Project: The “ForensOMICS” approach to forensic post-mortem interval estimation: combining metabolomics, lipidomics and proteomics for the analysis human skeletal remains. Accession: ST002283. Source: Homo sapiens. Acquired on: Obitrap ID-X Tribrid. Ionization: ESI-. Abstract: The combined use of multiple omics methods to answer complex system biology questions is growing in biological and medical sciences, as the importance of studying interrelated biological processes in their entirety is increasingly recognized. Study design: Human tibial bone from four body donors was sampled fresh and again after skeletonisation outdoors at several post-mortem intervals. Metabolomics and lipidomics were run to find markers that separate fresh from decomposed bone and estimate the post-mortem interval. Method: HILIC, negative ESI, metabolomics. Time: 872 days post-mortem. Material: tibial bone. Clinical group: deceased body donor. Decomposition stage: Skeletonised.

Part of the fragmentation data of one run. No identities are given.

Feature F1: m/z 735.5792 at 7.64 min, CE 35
- major (15-50%): 118.091 / 91.039
- dominant (above 50% of base peak): 599.490 / 191.929 / 298.790 / 689.663 / 540.644 / 253.073 / 139.006 / 169.956 / 125.096

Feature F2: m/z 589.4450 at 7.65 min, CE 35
- dominant (above 50% of base peak): 554.514 / 484.423 / 522.498 / 503.365 / 412.998 / 228.850 / 247.106 / 187.178 / 309.779

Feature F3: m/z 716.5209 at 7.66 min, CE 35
- trace (below 4%): 239.203 / 295.265 / 196.038 / 140.012
- minor (4-15%): 253.218 / 452.280
- dominant (above 50% of base peak): 716.526 / 281.249 / 255.233

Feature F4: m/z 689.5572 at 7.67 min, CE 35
- minor (4-15%): 349.320 / 131.082 / 295.262 / 593.632 / 462.286 / 204.846 / 131.832 / 563.383
- major (15-50%): 553.337 / 643.386 / 140.011 / 463.286
- dominant (above 50% of base peak): 689.561 / 393.310

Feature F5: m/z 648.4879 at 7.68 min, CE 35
- minor (4-15%): 204.761 / 498.852 / 421.804 / 187.772 / 352.824 / 167.116 / 441.455 / 112.099 / 107.133
- major (15-50%): 612.394 / 480.295
- dominant (above 50% of base peak): 110.975

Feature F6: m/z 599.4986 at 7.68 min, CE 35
- minor (4-15%): 445.486 / 435.217 / 393.089 / 139.086
- major (15-50%): 553.321 / 335.317 / 349.979 / 171.052 / 548.798 / 182.856
- dominant (above 50% of base peak): 463.272 / 539.466

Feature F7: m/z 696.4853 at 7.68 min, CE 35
- trace (below 4%): 116.928
- dominant (above 50% of base peak): 158.975 / 100.933 / 115.920

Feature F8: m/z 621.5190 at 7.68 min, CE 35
- minor (4-15%): 280.263 / 291.124 / 607.226 / 616.844 / 237.221 / 231.287 / 362.312 / 263.198 / 133.944
- major (15-50%): 351.180 / 223.133
- dominant (above 50% of base peak): 84.009 / 536.504

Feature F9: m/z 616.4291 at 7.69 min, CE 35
- trace (below 4%): 570.396
- minor (4-15%): 375.238 / 462.284 / 554.312
- major (15-50%): 78.918
- dominant (above 50% of base peak): 480.295 / 570.345

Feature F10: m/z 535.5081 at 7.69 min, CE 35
- major (15-50%): 89.024 / 282.252 / 430.391 / 248.006 / 515.348 / 336.996 / 134.857 / 456.276 / 312.923
- dominant (above 50% of base peak): 280.263 / 490.192 / 358.096 / 225.998 / 237.221

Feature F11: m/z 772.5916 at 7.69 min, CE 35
- trace (below 4%): 100.933 / 772.597
- minor (4-15%): 375.237 / 158.974 / 489.322 / 115.920 / 279.231
- major (15-50%): 726.590
- dominant (above 50% of base peak): 594.381 / 462.284 / 726.478

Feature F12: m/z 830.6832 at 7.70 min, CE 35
- minor (4-15%): 283.262 / 388.295 / 779.406 / 367.333 / 823.905 / 171.113 / 173.953 / 199.193
- major (15-50%): 281.247 / 293.174 / 236.104 / 221.153
- dominant (above 50% of base peak): 770.568 / 279.231

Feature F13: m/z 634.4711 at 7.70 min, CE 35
- minor (4-15%): 147.187 / 109.120
- major (15-50%): 140.011 / 96.969 / 618.592 / 341.710 / 213.203
- dominant (above 50% of base peak): 96.959 / 78.958

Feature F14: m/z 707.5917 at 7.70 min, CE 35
- trace (below 4%): 132.086 / 369.812 / 483.196 / 345.139
- minor (4-15%): 265.255 / 351.339 / 266.258 / 662.610
- major (15-50%): 312.263 / 311.260 / 131.083 / 352.342
- dominant (above 50% of base peak): 396.332 / 395.329

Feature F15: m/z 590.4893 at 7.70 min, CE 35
- major (15-50%): 89.024 / 456.416 / 477.462 / 360.384 / 207.827 / 120.053
- dominant (above 50% of base peak): 590.490 / 554.515

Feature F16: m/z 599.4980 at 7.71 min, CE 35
- trace (below 4%): 300.289
- minor (4-15%): 225.221 / 296.258
- dominant (above 50% of base peak): 554.513

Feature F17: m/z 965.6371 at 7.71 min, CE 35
- trace (below 4%): 644.042 / 343.127 / 676.372 / 341.424 / 282.945
- minor (4-15%): 379.122 / 297.278 / 415.144 / 241.216
- major (15-50%): 649.378 / 919.634 / 397.133 / 667.387
- dominant (above 50% of base peak): 269.247

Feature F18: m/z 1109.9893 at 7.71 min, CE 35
- minor (4-15%): 1015.272 / 152.995 / 295.367 / 465.071 / 286.159 / 127.868
- dominant (above 50% of base peak): 572.480

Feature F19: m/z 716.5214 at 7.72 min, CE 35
- minor (4-15%): 253.218 / 179.038 / 509.745 / 563.958 / 102.141 / 150.002
- dominant (above 50% of base peak): 281.249 / 716.527 / 255.233

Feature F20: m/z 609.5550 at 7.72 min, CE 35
- major (15-50%): 485.275 / 118.098 / 563.792 / 171.968 / 132.855
- dominant (above 50% of base peak): 563.555 / 563.510 / 318.823 / 84.983 / 148.100

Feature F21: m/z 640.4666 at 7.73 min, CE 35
- major (15-50%): 598.406 / 561.449 / 205.755 / 146.109
- dominant (above 50% of base peak): 594.546 / 102.956

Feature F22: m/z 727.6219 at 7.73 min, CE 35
- trace (below 4%): 108.960 / 498.392 / 196.834
- minor (4-15%): 112.986 / 179.108 / 281.248
- major (15-50%): 727.626 / 432.362 / 150.069
- dominant (above 50% of base peak): 447.386 / 446.378

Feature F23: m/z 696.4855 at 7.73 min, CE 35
- trace (below 4%): 112.985
- dominant (above 50% of base peak): 158.975 / 100.933 / 115.920

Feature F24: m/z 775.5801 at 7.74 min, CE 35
- trace (below 4%): 638.752
- minor (4-15%): 168.042 / 599.488
- dominant (above 50% of base peak): 717.588

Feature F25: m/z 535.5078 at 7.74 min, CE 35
- major (15-50%): 490.192 / 241.216 / 255.232 / 256.235 / 254.247 / 225.999 / 263.237 / 242.219 / 488.484 / 311.681 / 443.076
- dominant (above 50% of base peak): 280.263 / 237.221 / 358.095

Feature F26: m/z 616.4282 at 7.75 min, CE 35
- minor (4-15%): 462.284 / 554.314 / 570.297
- major (15-50%): 78.918 / 375.237
- dominant (above 50% of base peak): 480.295 / 570.345

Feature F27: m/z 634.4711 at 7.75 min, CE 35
- minor (4-15%): 78.958 / 428.956 / 273.246 / 114.098 / 528.955 / 315.727 / 109.868
- major (15-50%): 96.959 / 96.969
- dominant (above 50% of base peak): 598.540

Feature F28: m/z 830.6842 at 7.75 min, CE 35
- minor (4-15%): 220.147 / 310.344 / 160.143
- major (15-50%): 281.247 / 279.231 / 420.066 / 776.949 / 298.017 / 623.138 / 447.448
- dominant (above 50% of base peak): 770.568 / 236.104 / 221.153 / 293.174

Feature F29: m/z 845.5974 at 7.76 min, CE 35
- major (15-50%): 818.975 / 277.117 / 240.815 / 328.078 / 128.115 / 128.874 / 133.143 / 111.941 / 104.101
- dominant (above 50% of base peak): 112.985 / 643.494 / 484.999 / 785.590 / 573.804

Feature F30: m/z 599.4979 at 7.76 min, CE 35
- major (15-50%): 539.463 / 91.053 / 379.806 / 347.008 / 210.983 / 153.022 / 374.295 / 386.811 / 153.868
- dominant (above 50% of base peak): 463.272 / 553.321

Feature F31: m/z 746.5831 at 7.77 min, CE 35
- trace (below 4%): 700.478 / 96.969 / 465.311 / 618.877 / 378.335 / 321.876 / 701.962 / 284.830 / 433.332 / 576.502 / 574.448 / 286.190
- major (15-50%): 378.239
- dominant (above 50% of base peak): 746.583

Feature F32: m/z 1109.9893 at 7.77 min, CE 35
- major (15-50%): 1104.536 / 418.005 / 458.363 / 440.421 / 168.060 / 172.901 / 132.134
- dominant (above 50% of base peak): 572.480 / 152.995

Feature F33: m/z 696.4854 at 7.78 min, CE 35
- dominant (above 50% of base peak): 158.975 / 100.933 / 115.920

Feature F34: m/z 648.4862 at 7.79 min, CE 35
- minor (4-15%): 114.056 / 178.160 / 636.850 / 88.973 / 636.395 / 128.007 / 578.335 / 122.049 / 205.837
- major (15-50%): 480.296 / 612.395
- dominant (above 50% of base peak): 612.555 / 110.975 / 372.311

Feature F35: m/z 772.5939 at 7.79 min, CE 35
- minor (4-15%): 158.974 / 375.237 / 564.533 / 704.519 / 100.933 / 489.322 / 115.920 / 227.200
- major (15-50%): 726.477 / 726.588 / 404.255
- dominant (above 50% of base peak): 772.599 / 594.381 / 462.284

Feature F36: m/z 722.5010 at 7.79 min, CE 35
- minor (4-15%): 472.689 / 316.991 / 638.559 / 567.850 / 464.338 / 157.160
- dominant (above 50% of base peak): 158.976 / 100.934 / 115.921

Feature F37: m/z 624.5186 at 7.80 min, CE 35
- minor (4-15%): 549.505 / 236.104 / 579.253 / 282.288 / 221.154 / 447.158 / 435.416 / 305.373 / 537.750 / 291.982 / 445.044
- major (15-50%): 315.061 / 327.306
- dominant (above 50% of base peak): 579.517

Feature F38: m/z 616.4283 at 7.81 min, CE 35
- trace (below 4%): 295.228
- minor (4-15%): 375.237 / 462.284 / 78.918 / 554.313
- dominant (above 50% of base peak): 480.295 / 570.345

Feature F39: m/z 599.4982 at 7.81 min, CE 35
- major (15-50%): 153.022 / 369.313
- dominant (above 50% of base peak): 463.272 / 553.322

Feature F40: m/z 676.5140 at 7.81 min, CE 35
- minor (4-15%): 269.246 / 396.403 / 201.842 / 271.869 / 532.058 / 193.948
- major (15-50%): 630.313 / 96.960
- dominant (above 50% of base peak): 112.985 / 139.006

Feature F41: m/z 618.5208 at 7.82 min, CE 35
- major (15-50%): 481.296 / 80.916 / 560.768 / 480.293 / 570.346 / 603.836
- dominant (above 50% of base peak): 482.297 / 618.519 / 572.346 / 582.545

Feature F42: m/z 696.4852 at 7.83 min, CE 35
- minor (4-15%): 612.262 / 462.013 / 645.528 / 581.801 / 260.231
- major (15-50%): 112.985
- dominant (above 50% of base peak): 158.974 / 100.933 / 115.920

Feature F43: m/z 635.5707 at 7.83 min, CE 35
- major (15-50%): 486.391 / 340.300 / 434.224 / 599.542 / 222.034 / 569.447 / 99.012
- dominant (above 50% of base peak): 589.566

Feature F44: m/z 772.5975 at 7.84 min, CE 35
- trace (below 4%): 704.599 / 279.231 / 115.920 / 704.522 / 96.969
- minor (4-15%): 726.601 / 375.237 / 158.974 / 100.933
- major (15-50%): 594.381 / 462.284 / 726.478 / 404.255
- dominant (above 50% of base peak): 772.598

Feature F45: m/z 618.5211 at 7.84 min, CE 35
- dominant (above 50% of base peak): 313.352 / 391.354 / 333.338 / 272.813

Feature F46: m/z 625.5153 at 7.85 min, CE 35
- minor (4-15%): 315.062 / 310.318 / 579.253 / 447.159 / 309.316 / 355.340 / 489.497 / 549.509 / 511.722 / 343.127 / 546.792
- dominant (above 50% of base peak): 579.516

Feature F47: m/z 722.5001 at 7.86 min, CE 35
- minor (4-15%): 532.191 / 255.232 / 660.286 / 220.751 / 97.077 / 276.179 / 220.763
- major (15-50%): 115.921 / 149.047 / 139.007
- dominant (above 50% of base peak): 100.934 / 158.976

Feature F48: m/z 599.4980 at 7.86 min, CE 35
- minor (4-15%): 79.021 / 125.109 / 78.006
- major (15-50%): 553.323 / 474.443 / 93.949 / 502.238 / 451.766 / 553.472 / 133.916 / 190.015
- dominant (above 50% of base peak): 463.272

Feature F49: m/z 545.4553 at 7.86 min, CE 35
- trace (below 4%): 125.863
- minor (4-15%): 481.299 / 309.372 / 113.876
- major (15-50%): 487.414 / 499.309
- dominant (above 50% of base peak): 545.456

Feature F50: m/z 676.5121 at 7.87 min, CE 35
- minor (4-15%): 630.311 / 649.083 / 155.940 / 134.031 / 315.197 / 131.901 / 289.295
- major (15-50%): 269.248 / 539.224 / 566.053 / 569.855 / 328.847 / 483.970
- dominant (above 50% of base peak): 112.985

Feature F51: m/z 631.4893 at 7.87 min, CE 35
- minor (4-15%): 97.872
- major (15-50%): 583.547
- dominant (above 50% of base peak): 585.554 / 281.247 / 631.489

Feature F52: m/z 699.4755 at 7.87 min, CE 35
- major (15-50%): 419.745 / 214.843 / 84.994 / 273.938
- dominant (above 50% of base peak): 281.249 / 699.479 / 631.487 / 527.494 / 687.685 / 112.985 / 406.944

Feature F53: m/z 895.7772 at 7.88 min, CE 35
- major (15-50%): 127.020
- dominant (above 50% of base peak): 563.502 / 281.247 / 304.753 / 474.778 / 444.166 / 164.840 / 178.008 / 154.123

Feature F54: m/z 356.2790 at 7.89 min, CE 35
- minor (4-15%): 84.022 / 296.855 / 328.711 / 106.045 / 113.979 / 84.910
- dominant (above 50% of base peak): 356.279

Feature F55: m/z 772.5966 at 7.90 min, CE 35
- minor (4-15%): 404.255 / 279.231 / 375.235 / 422.344 / 158.975 / 704.599 / 100.933 / 280.234 / 421.341
- major (15-50%): 726.606
- dominant (above 50% of base peak): 772.598 / 594.381 / 462.284 / 726.478

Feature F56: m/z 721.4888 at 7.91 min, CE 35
- minor (4-15%): 134.023 / 139.007 / 115.921 / 242.195 / 160.863 / 150.044 / 156.941 / 241.745 / 446.853 / 233.269
- major (15-50%): 158.976 / 150.050
- dominant (above 50% of base peak): 149.047 / 100.934

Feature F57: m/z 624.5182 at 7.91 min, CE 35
- minor (4-15%): 315.062 / 222.008 / 362.034 / 293.879 / 489.197 / 100.933
- major (15-50%): 236.104 / 447.159 / 221.154 / 310.317 / 579.254
- dominant (above 50% of base peak): 579.517

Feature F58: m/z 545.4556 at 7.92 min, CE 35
- trace (below 4%): 357.836 / 321.247 / 102.093 / 88.950 / 86.049 / 116.068
- minor (4-15%): 499.308 / 481.298
- major (15-50%): 487.414
- dominant (above 50% of base peak): 545.455

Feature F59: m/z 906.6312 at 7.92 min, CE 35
- trace (below 4%): 96.959 / 568.280 / 681.999 / 588.182 / 647.000 / 384.859 / 123.900 / 200.851 / 161.186 / 95.031 / 94.038 / 93.066
- dominant (above 50% of base peak): 906.630

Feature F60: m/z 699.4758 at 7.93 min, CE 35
- dominant (above 50% of base peak): 699.483 / 477.900 / 495.831 / 557.529 / 281.248 / 673.658 / 631.485 / 401.345 / 511.724 / 339.905

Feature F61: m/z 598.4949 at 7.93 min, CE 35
- dominant (above 50% of base peak): 141.179 / 254.758 / 564.599 / 147.168 / 189.954 / 100.894 / 191.037

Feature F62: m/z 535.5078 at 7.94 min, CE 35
- dominant (above 50% of base peak): 255.232 / 200.993 / 368.169 / 192.204

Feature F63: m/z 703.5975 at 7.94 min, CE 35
- minor (4-15%): 131.082 / 504.697 / 694.764 / 165.111 / 81.047
- major (15-50%): 703.601 / 377.355
- dominant (above 50% of base peak): 421.345

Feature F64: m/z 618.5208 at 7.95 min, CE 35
- minor (4-15%): 295.730 / 384.239
- major (15-50%): 582.546 / 482.292 / 480.296 / 120.064 / 252.729 / 414.332 / 106.994
- dominant (above 50% of base peak): 618.521 / 572.346

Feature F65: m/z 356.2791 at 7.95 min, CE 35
- minor (4-15%): 74.055 / 168.792 / 96.133 / 66.005
- dominant (above 50% of base peak): 356.279

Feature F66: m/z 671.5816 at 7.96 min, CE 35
- minor (4-15%): 181.327 / 82.536 / 149.785 / 110.916 / 145.179 / 80.206 / 312.611 / 125.223 / 146.553 / 295.618
- major (15-50%): 173.412
- dominant (above 50% of base peak): 173.403

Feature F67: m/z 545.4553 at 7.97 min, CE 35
- minor (4-15%): 132.023 / 126.067 / 295.302 / 151.824 / 164.136 / 117.935 / 118.013
- major (15-50%): 499.307 / 481.297
- dominant (above 50% of base peak): 545.456

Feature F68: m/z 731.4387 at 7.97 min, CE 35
- minor (4-15%): 552.339 / 253.218 / 269.249 / 493.875 / 289.175
- major (15-50%): 462.288 / 254.221
- dominant (above 50% of base peak): 685.439 / 553.340 / 463.290 / 595.388

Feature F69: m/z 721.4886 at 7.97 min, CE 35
- minor (4-15%): 209.872 / 128.058 / 96.976
- major (15-50%): 659.729 / 652.976 / 133.111 / 401.116 / 139.083
- dominant (above 50% of base peak): 149.047

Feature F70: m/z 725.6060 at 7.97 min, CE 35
- minor (4-15%): 403.948 / 545.702 / 386.037 / 372.233 / 177.065 / 117.845
- dominant (above 50% of base peak): 725.612 / 279.234

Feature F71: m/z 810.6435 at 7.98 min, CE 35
- trace (below 4%): 219.170 / 514.897 / 642.132 / 479.467 / 90.074 / 113.027 / 93.856 / 100.861
- minor (4-15%): 113.024 / 295.262
- major (15-50%): 267.231 / 742.536
- dominant (above 50% of base peak): 810.642

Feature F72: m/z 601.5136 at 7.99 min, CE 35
- dominant (above 50% of base peak): 555.175 / 340.174 / 248.287 / 225.907 / 210.083

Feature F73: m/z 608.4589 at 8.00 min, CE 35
- minor (4-15%): 306.279 / 257.005 / 291.264 / 183.024 / 347.724
- dominant (above 50% of base peak): 562.519

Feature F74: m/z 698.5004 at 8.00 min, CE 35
- minor (4-15%): 597.195 / 101.888 / 145.054 / 373.726
- major (15-50%): 115.921
- dominant (above 50% of base peak): 158.976 / 100.934

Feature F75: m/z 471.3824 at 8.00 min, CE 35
- minor (4-15%): 139.006 / 201.091 / 395.742 / 155.178 / 201.037 / 424.199 / 138.909
- dominant (above 50% of base peak): 471.383

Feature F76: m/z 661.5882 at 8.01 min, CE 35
- major (15-50%): 481.295 / 615.585 / 218.981 / 246.090 / 520.932 / 80.904 / 212.784 / 340.742 / 255.286 / 363.388 / 83.065
- dominant (above 50% of base peak): 615.396 / 483.299

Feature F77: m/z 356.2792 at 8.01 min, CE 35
- dominant (above 50% of base peak): 356.279 / 90.030 / 114.939 / 267.254

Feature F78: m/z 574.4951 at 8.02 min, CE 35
- dominant (above 50% of base peak): 394.776 / 158.046 / 446.421 / 157.043 / 343.129 / 142.132 / 226.171 / 136.175

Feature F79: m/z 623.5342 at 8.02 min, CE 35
- major (15-50%): 538.520 / 128.881 / 209.081 / 375.843 / 166.807 / 161.981 / 388.361
- dominant (above 50% of base peak): 531.439 / 84.009

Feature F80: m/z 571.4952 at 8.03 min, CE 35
- major (15-50%): 472.438 / 79.044
- dominant (above 50% of base peak): 525.330 / 393.234 / 449.724 / 514.822

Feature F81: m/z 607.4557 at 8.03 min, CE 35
- dominant (above 50% of base peak): 561.521 / 398.837 / 258.873 / 445.816 / 256.977 / 369.307 / 278.820 / 95.878

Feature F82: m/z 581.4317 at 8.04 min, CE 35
- major (15-50%): 487.461 / 143.138 / 294.311 / 172.160 / 131.147 / 260.043 / 205.960
- dominant (above 50% of base peak): 535.513

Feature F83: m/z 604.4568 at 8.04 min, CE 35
- dominant (above 50% of base peak): 356.280 / 434.513 / 237.995 / 272.123 / 115.124 / 173.062

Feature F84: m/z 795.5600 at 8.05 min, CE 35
- major (15-50%): 140.099 / 114.999 / 114.952
- dominant (above 50% of base peak): 749.599 / 603.638 / 764.590 / 503.777 / 536.653 / 286.951 / 100.933 / 177.226

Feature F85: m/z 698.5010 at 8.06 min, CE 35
- minor (4-15%): 251.201 / 499.060 / 302.942 / 221.074 / 107.880
- major (15-50%): 115.921
- dominant (above 50% of base peak): 158.976 / 100.934

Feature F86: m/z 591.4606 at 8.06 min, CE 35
- dominant (above 50% of base peak): 122.927 / 97.051 / 169.206 / 254.181 / 466.728 / 397.899 / 434.691 / 92.885

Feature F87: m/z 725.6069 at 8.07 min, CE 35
- trace (below 4%): 387.292 / 707.600 / 625.556 / 125.061 / 443.002 / 719.197 / 141.041 / 563.377 / 145.986 / 458.332 / 126.893
- minor (4-15%): 653.591
- major (15-50%): 279.234
- dominant (above 50% of base peak): 725.612

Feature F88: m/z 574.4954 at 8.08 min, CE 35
- dominant (above 50% of base peak): 559.511 / 79.930 / 263.136 / 269.953 / 274.740 / 571.496

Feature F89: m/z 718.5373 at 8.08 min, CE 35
- trace (below 4%): 138.173
- minor (4-15%): 269.249 / 540.266 / 196.037 / 140.012 / 488.001 / 174.956 / 225.845 / 123.851
- major (15-50%): 297.280 / 672.363
- dominant (above 50% of base peak): 241.218 / 718.542

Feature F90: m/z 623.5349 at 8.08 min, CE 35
- dominant (above 50% of base peak): 84.009 / 531.440 / 582.376 / 304.291 / 125.898

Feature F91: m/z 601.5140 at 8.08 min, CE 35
- dominant (above 50% of base peak): 465.271 / 450.965 / 161.923 / 250.205 / 489.242 / 484.806 / 481.293 / 163.960
